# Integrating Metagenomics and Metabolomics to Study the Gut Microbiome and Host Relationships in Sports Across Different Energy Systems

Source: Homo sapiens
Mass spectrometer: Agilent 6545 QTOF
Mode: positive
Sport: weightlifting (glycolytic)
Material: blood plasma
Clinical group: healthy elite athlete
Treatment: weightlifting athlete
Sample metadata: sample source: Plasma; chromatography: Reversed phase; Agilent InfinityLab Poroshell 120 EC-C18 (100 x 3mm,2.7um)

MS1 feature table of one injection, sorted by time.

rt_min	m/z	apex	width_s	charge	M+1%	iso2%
19.51	53.939	1.6e3	16	-	-	-
19.51	89.966	1.3e3	20	-	-	-
19.53	56.942	5.2e3	51	1	9	-
19.53	118.943	4.7e3	59	-	-	-
19.53	105.945	3.3e3	31	-	-	-
19.53	74.953	2.3e3	32	-	-	-
19.53	114.965	1.6e3	39	-	-	-
19.53	118.955	1.4e3	29	-	-	-
19.53	230.889	1.3e3	37	-	-	-
19.53	435.718	1.2e3	31	-	-	-
19.54	70.958	1.9e3	53	-	-	-
19.54	111.968	1.7e3	14	-	-	-
19.54	113.984	1.5e3	62	-	-	-
19.54	95.952	1.5e3	10	-	-	-
19.54	202.872	1.4e3	41	-	-	-
19.54	160.882	1.2e3	14	-	-	-
19.56	100.948	5.4e3	20	-	-	-
19.56	207.875	1.8e3	12	-	-	-
19.56	195.875	1.6e3	32	-	-	-
19.56	131.974	1.5e3	25	-	-	-
19.56	453.728	1.2e3	14	-	-	-
19.56	206.887	1.2e3	20	-	-	-
19.57	81.946	3.8e3	14	-	-	-
19.57	480.766	2.1e3	29	-	-	-
19.57	244.867	1.9e3	20	-	-	-
19.57	178.922	1.7e3	27	-	-	-
19.57	159.874	1.4e3	8	-	-	-
19.57	507.723	1.3e3	34	-	-	-
19.57	205.860	1.2e3	41	-	-	-
19.59	88.942	4.0e3	5	-	-	-
19.59	103.939	2.5e3	38	-	-	-
19.59	105.963	1.3e3	79	-	-	-
19.61	208.882	4.4e3	28	-	-	-
19.61	170.913	1.6e3	7	-	-	-
19.61	88.968	1.4e3	29	-	-	-
19.61	248.862	1.2e3	28	-	-	-
19.62	113.975	1.8e3	29	-	-	-
19.62	115.962	1.4e3	17	-	-	-
19.62	101.951	1.2e3	8	-	-	-
19.62	247.863	1.2e3	48	-	-	-
19.64	71.949	4.8e3	61	-	-	-
19.64	82.939	2.1e3	18	-	-	-
19.64	70.950	1.8e3	18	-	-	-
19.64	57.935	1.5e3	42	-	-	-
19.66	86.937	3.1e3	39	-	-	-
19.67	109.944	1.9e3	29	-	-	-
19.71	90.958	4.9e3	33	-	-	-
19.71	100.956	3.7e3	33	-	-	-
19.71	107.950	2.4e3	24	-	-	-
19.71	75.973	1.6e3	28	-	-	-
19.71	87.935	1.4e3	41	-	-	-
19.74	90.974	2.4e3	26	-	-	-
19.76	73.954	3.0e3	42	-	-	-
19.77	98.983	1.4e3	33	-	-	-
19.79	81.947	2.4e3	21	-	-	-
19.79	88.959	1.6e3	15	-	-	-
19.79	137.965	1.4e3	5	-	-	-
19.92	353.266	1.4e3	10	-	-	-
19.92	83.941	1.2e3	7	-	-	-
19.95	100.944	2.2e3	9	-	-	-
19.95	167.917	1.4e3	43	-	-	-
19.99	79.006	1.5e3	55	-	-	-
20.04	88.942	1.6e3	9	-	-	-
20.05	60.995	1.2e3	92	-	-	-
20.17	105.946	1.5e3	10	-	-	-
20.22	58.998	1.3e3	12	-	-	-
20.25	156.975	1.3e3	5	-	-	-
20.27	88.942	1.6e3	9	-	-	-
20.30	170.914	1.7e3	22	-	-	-
20.42	121.064	1.8e3	48	-	-	-
20.42	318.793	1.4e3	24	-	-	-
20.42	101.949	1.3e3	21	-	-	-
20.48	88.942	1.2e3	21	-	-	-
20.50	222.112	1.4e3	7	-	-	-
20.52	100.944	1.5e3	24	-	-	-
20.55	136.909	1.4e3	8	-	-	-
20.60	346.010	1.2e3	35	-	-	-
20.70	100.932	1.5e3	8	-	-	-
20.70	222.113	1.4e3	13	-	-	-
20.70	112.099	1.3e3	8	-	-	-
20.71	72.961	2.8e3	10	-	-	-
20.73	118.097	1.2e3	19	-	-	-
20.78	105.946	1.2e3	42	-	-	-
20.81	69.934	1.3e3	33	-	-	-
20.88	137.964	1.2e3	18	-	-	-
20.91	91.948	1.3e3	17	-	-	-
20.98	353.267	1.2e3	35	-	-	-
20.99	88.942	1.4e3	24	-	-	-
20.99	381.298	1.3e3	15	-	-	-
21.14	67.935	1.5e3	4	-	-	-
21.29	67.998	1.6e3	27	-	-	-
21.29	218.867	1.5e3	19	-	-	-
21.29	172.863	1.3e3	5	-	-	-
21.32	116.970	1.2e3	5	-	-	-
21.34	100.948	1.4e3	28	-	-	-
21.39	71.953	1.2e3	9	-	-	-
21.49	63.002	1.2e3	12	-	-	-
21.54	118.098	1.4e3	41	-	-	-
21.69	86.937	1.2e3	13	-	-	-
21.85	79.006	1.4e3	75	-	-	-
